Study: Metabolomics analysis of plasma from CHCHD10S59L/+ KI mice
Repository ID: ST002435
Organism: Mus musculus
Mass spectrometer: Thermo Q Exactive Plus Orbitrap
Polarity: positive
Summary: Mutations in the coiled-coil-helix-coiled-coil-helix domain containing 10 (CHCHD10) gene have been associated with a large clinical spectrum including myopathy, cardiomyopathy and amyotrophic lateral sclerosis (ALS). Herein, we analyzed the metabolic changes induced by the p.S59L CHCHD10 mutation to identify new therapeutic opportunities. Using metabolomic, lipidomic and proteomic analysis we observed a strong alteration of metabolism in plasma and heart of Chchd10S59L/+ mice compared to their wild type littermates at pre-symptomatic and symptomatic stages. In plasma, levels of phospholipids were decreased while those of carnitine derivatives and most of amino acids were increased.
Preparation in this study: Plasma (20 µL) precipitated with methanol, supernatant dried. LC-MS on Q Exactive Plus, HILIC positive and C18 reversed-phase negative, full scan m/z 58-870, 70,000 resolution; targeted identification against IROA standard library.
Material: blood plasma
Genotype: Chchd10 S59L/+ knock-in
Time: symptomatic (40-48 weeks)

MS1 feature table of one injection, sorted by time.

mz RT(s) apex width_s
220.097 114 1.8e6 6
102.067 114 9.1e5 2
62.038 115 1.0e6 5
102.067 115 1.1e6 4
130.062 115 1.0e6 6
320.138 115 4.1e5 8
332.332 116 1.6e6 3
286.177 116 4.6e5 8
173.067 116 1.5e6 7
713.070 116 2.2e6 15
709.076 116 8.8e5 14
711.073 117 1.8e6 15
61.053 117 4.0e5 5
719.061 117 4.0e5 13
172.097 117 1.7e6 5
259.166 117 1.3e6 4
342.045 117 1.2e6 15
283.176 117 5.1e5 9
255.098 117 4.8e5 7
499.059 117 2.1e6 14
497.061 117 1.6e6 14
501.056 117 1.6e6 14
503.053 117 7.9e5 14
450.049 117 7.7e5 15
283.051 117 7.2e5 6
466.308 118 4.1e5 2
287.045 118 6.7e5 15
389.058 118 5.0e5 15
444.058 118 2.5e6 14
717.064 118 9.5e5 13
715.067 119 1.7e6 14
177.044 119 1.4e6 15
179.041 119 1.4e6 15
442.061 119 1.0e6 12
495.064 119 5.1e5 14
395.049 119 5.0e5 15
163.061 120 4.2e5 5
448.052 120 2.0e6 15
336.054 120 1.8e6 16
285.048 120 1.1e6 15
393.052 120 1.0e6 15
391.055 120 9.3e5 15
97.029 120 9.2e5 5
181.038 120 5.1e5 6
85.029 120 1.4e6 5
145.050 120 1.2e6 5
212.113 120 1.1e6 5
141.041 120 7.2e5 6
104.108 120 6.3e5 1
171.121 120 6.0e5 3
296.259 120 4.8e5 3
210.063 120 4.3e5 5
184.047 121 4.3e5 6
417.258 121 4.9e5 4
127.039 121 6.4e5 7
180.087 121 4.5e5 4
236.092 122 1.2e6 6
204.087 122 5.4e5 6
464.285 122 4.6e5 2
121.040 122 2.5e6 4
410.268 122 9.3e5 2
179.046 122 8.6e5 3
121.029 122 6.8e5 3
393.241 122 6.2e5 2
434.268 122 5.1e5 2
184.061 122 4.2e5 5
83.061 122 1.5e6 6
216.087 122 1.2e6 4
118.066 122 1.0e6 8
136.015 122 9.8e5 3
253.094 122 8.3e5 4
133.050 122 5.8e5 3
270.121 122 5.3e5 6
334.166 122 4.7e5 3
198.076 122 4.7e5 5
431.099 122 1.5e6 3
119.086 123 1.8e6 4
137.046 123 1.3e6 4
221.035 123 8.1e5 4
245.150 123 5.7e5 3
204.124 123 5.3e5 6
340.261 123 5.2e5 4
238.100 123 4.5e5 6
329.245 123 4.2e5 4
227.103 123 4.1e5 4
136.112 123 2.3e6 8
264.041 123 2.3e6 3
126.128 123 1.2e6 8
95.086 123 1.2e6 22
172.147 123 1.1e6 7
357.240 123 1.0e6 4
336.229 123 9.7e5 8
231.171 123 9.6e5 4
438.298 123 8.5e5 6
483.294 123 8.4e5 7
311.234 123 4.7e5 9
111.081 123 4.4e5 8
327.229 123 4.1e5 4
339.229 123 1.6e6 6
323.234 123 9.3e5 23
227.176 123 4.9e5 6
180.102 124 2.3e6 8
163.076 124 7.9e5 9
67.055 124 6.9e5 4
291.192 124 5.7e5 5
321.218 124 5.6e5 5
143.082 124 4.5e5 5
110.097 124 4.3e5 5
215.153 124 1.0e6 7
173.118 124 9.6e5 10
173.157 124 5.1e5 6
285.218 124 2.2e6 9
198.132 124 1.4e6 7
427.304 124 9.1e5 5
341.245 124 8.7e5 10
456.308 124 4.7e5 4
91.055 124 4.1e5 8
240.171 124 4.0e5 5
259.130 124 1.6e6 5
158.154 124 6.9e5 23
413.387 124 6.3e5 6
325.213 124 6.0e5 6
200.184 124 5.6e5 5
476.350 124 5.2e5 6
208.134 124 4.6e5 24
152.107 125 6.6e5 8
212.129 125 5.6e5 7
216.162 125 3.9e5 4
177.092 125 5.5e5 6
67.055 125 5.9e5 5
194.115 125 4.0e5 7
119.086 126 1.4e6 5
431.397 126 8.6e5 8
516.301 126 5.9e5 6
142.087 126 5.0e5 6
236.138 126 5.2e5 7
256.176 127 1.7e6 7
284.208 127 1.2e6 6
160.097 127 1.3e6 7
200.238 127 9.0e5 11
133.086 127 5.8e5 7
195.123 127 5.0e5 21
418.385 127 1.2e6 7
378.165 127 9.0e5 6
481.283 128 4.9e5 7
326.253 128 4.2e5 9
301.177 128 2.8e6 7
533.327 128 9.3e5 6
168.066 128 8.0e5 9
254.148 128 7.5e5 7
484.318 128 7.0e5 9
216.124 128 6.3e5 4
403.206 128 6.0e5 5
225.160 128 5.4e5 14
70.066 128 5.0e5 29
129.066 128 4.6e5 6
244.155 128 4.2e5 8
273.182 128 4.2e5 9
344.215 128 4.1e5 6
377.218 128 4.1e5 6
498.290 128 6.7e5 7
204.070 128 5.8e5 5
115.051 128 5.5e5 5
188.092 128 4.5e5 5
302.180 129 4.3e5 6
480.279 129 1.7e6 6
172.097 129 6.9e5 5
412.261 129 5.5e5 8
266.114 129 1.1e6 5
486.392 129 5.8e5 6
159.121 129 4.5e5 7
417.222 130 1.3e6 7
254.095 130 8.2e5 17
299.197 130 6.2e5 6
150.055 130 9.5e5 9
442.293 130 1.9e6 7
151.062 130 9.7e5 10
368.426 131 6.2e5 5
391.206 131 5.1e5 6
325.250 131 2.4e6 12
444.238 131 2.2e6 6
97.066 131 1.8e6 7
432.241 131 6.0e5 6
510.465 131 3.9e5 2
361.344 132 8.1e5 6
291.065 132 4.7e5 9
431.238 132 2.2e6 7
429.222 132 2.1e6 8
470.397 132 1.6e6 8
187.225 132 1.2e6 13
138.043 132 4.7e5 7
322.261 133 1.3e6 6
71.086 133 9.9e5 14
177.066 133 8.1e5 5
138.050 133 1.9e6 7
108.045 133 1.0e6 5
239.078 133 7.8e5 6
99.118 133 6.2e5 15
85.102 135 1.2e6 14
471.269 135 4.6e5 6
